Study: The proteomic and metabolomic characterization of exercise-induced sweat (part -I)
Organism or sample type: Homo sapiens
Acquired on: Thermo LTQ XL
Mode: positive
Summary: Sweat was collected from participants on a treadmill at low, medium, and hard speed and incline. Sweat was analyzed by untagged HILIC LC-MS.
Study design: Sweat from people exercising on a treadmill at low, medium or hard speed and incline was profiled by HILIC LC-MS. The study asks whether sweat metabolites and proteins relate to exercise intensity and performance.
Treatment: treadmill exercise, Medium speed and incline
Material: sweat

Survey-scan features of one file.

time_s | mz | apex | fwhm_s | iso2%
306 | 124.086 | 9.1e4 | 2 | -
308 | 86.096 | 9.9e4 | 2 | -
309 | 90.091 | 1.3e5 | 3 | -
309 | 83.060 | 9.5e4 | 2 | -
310 | 122.085 | 8.5e4 | 1 | -
310 | 87.091 | 1.3e5 | 7 | -
312 | 72.080 | 1.0e5 | 2 | -
312 | 195.123 | 1.2e5 | 3 | -
313 | 124.100 | 1.2e5 | 3 | -
314 | 106.045 | 1.1e5 | 1 | -
316 | 195.123 | 1.2e5 | 1 | -
319 | 86.096 | 9.1e4 | 1 | -
321 | 195.124 | 1.2e5 | 2 | -
323 | 195.122 | 1.1e5 | 1 | -
323 | 124.100 | 1.0e5 | 3 | -
324 | 226.951 | 1.1e5 | 2 | -
324 | 72.081 | 9.9e4 | 4 | -
325 | 90.091 | 1.2e5 | 6 | -
326 | 125.076 | 7.8e4 | 1 | -
329 | 90.091 | 1.3e5 | 4 | -
330 | 72.081 | 1.1e5 | 2 | -
330 | 195.122 | 1.1e5 | 5 | -
332 | 124.100 | 1.0e5 | 1 | -
332 | 90.976 | 1.2e5 | 2 | -
334 | 226.951 | 1.2e5 | 2 | -
338 | 75.100 | 1.1e5 | 5 | -
338 | 158.964 | 9.7e4 | 1 | -
341 | 94.062 | 1.1e5 | 2 | -
342 | 73.076 | 9.4e4 | 4 | -
343 | 86.096 | 1.1e5 | 1 | -
344 | 83.060 | 8.8e4 | 2 | -
346 | 72.081 | 1.0e5 | 1 | -
346 | 110.057 | 1.3e5 | 3 | -
346 | 65.019 | 1.2e5 | 14 | -
347 | 186.883 | 1.3e5 | 2 | -
347 | 86.096 | 1.0e5 | 3 | -
349 | 75.099 | 1.2e5 | 2 | -
352 | 75.100 | 1.3e5 | 3 | -
355 | 79.043 | 1.1e5 | 3 | -
358 | 72.081 | 1.4e5 | 8 | -
360 | 124.087 | 1.2e5 | 4 | -
361 | 86.096 | 1.1e5 | 4 | -
363 | 81.988 | 1.3e5 | 2 | -
364 | 86.096 | 1.1e5 | 2 | -
365 | 124.087 | 1.3e5 | 5 | -
371 | 72.080 | 1.3e5 | 4 | -
376 | 76.039 | 1.2e5 | 5 | -
378 | 124.086 | 1.1e5 | 1 | -
381 | 76.039 | 1.2e5 | 2 | -
382 | 124.086 | 1.3e5 | 2 | -
382 | 70.065 | 7.7e4 | 1 | -
387 | 76.039 | 1.2e5 | 3 | -
388 | 124.086 | 1.2e5 | 2 | -
392 | 124.086 | 1.2e5 | 2 | -
392 | 115.086 | 1.1e5 | 1 | -
393 | 86.096 | 1.3e5 | 5 | -
393 | 73.076 | 1.4e5 | 2 | -
394 | 84.080 | 9.1e4 | 2 | -
395 | 110.071 | 1.1e5 | 3 | -
395 | 76.039 | 1.0e5 | 2 | -
396 | 73.076 | 1.1e5 | 2 | -
399 | 124.087 | 1.2e5 | 2 | -
399 | 72.081 | 1.1e5 | 2 | -
408 | 165.088 | 1.2e5 | 1 | -
409 | 124.087 | 1.3e5 | 2 | -
413 | 73.075 | 9.6e4 | 2 | -
418 | 73.076 | 1.1e5 | 2 | -
418 | 83.060 | 9.1e4 | 2 | -
421 | 86.096 | 1.0e5 | 1 | -
425 | 73.076 | 1.1e5 | 1 | -
439 | 124.087 | 1.3e5 | 2 | -
441 | 84.080 | 1.3e5 | 4 | -
444 | 124.086 | 1.3e5 | 3 | -
457 | 72.081 | 1.3e5 | 2 | -
458 | 139.119 | 1.1e5 | 1 | -
462 | 139.119 | 1.2e5 | 2 | -
469 | 124.086 | 1.3e5 | 3 | -
476 | 70.065 | 1.2e5 | 2 | -
476 | 86.096 | 1.3e5 | 1 | -
478 | 124.087 | 1.1e5 | 3 | -
480 | 139.118 | 1.3e5 | 1 | -
491 | 73.076 | 1.3e5 | 2 | -
496 | 116.070 | 1.3e5 | 2 | -
499 | 72.081 | 1.2e5 | 1 | -
507 | 73.076 | 1.3e5 | 1 | -
508 | 102.127 | 1.3e5 | 1 | -
511 | 115.086 | 1.3e5 | 3 | -
532 | 72.081 | 1.2e5 | 4 | -
535 | 86.096 | 1.2e5 | 1 | -
537 | 72.080 | 1.4e5 | 4 | -
550 | 72.081 | 1.2e5 | 1 | -
553 | 86.096 | 1.3e5 | 2 | -
555 | 83.060 | 1.0e5 | 1 | -
557 | 73.076 | 1.2e5 | 1 | -
565 | 102.127 | 1.3e5 | 1 | -
567 | 90.091 | 1.2e5 | 1 | -
577 | 73.076 | 1.2e5 | 1 | -
583 | 72.081 | 1.3e5 | 2 | -
586 | 72.081 | 1.3e5 | 1 | -
588 | 124.087 | 1.1e5 | 2 | -
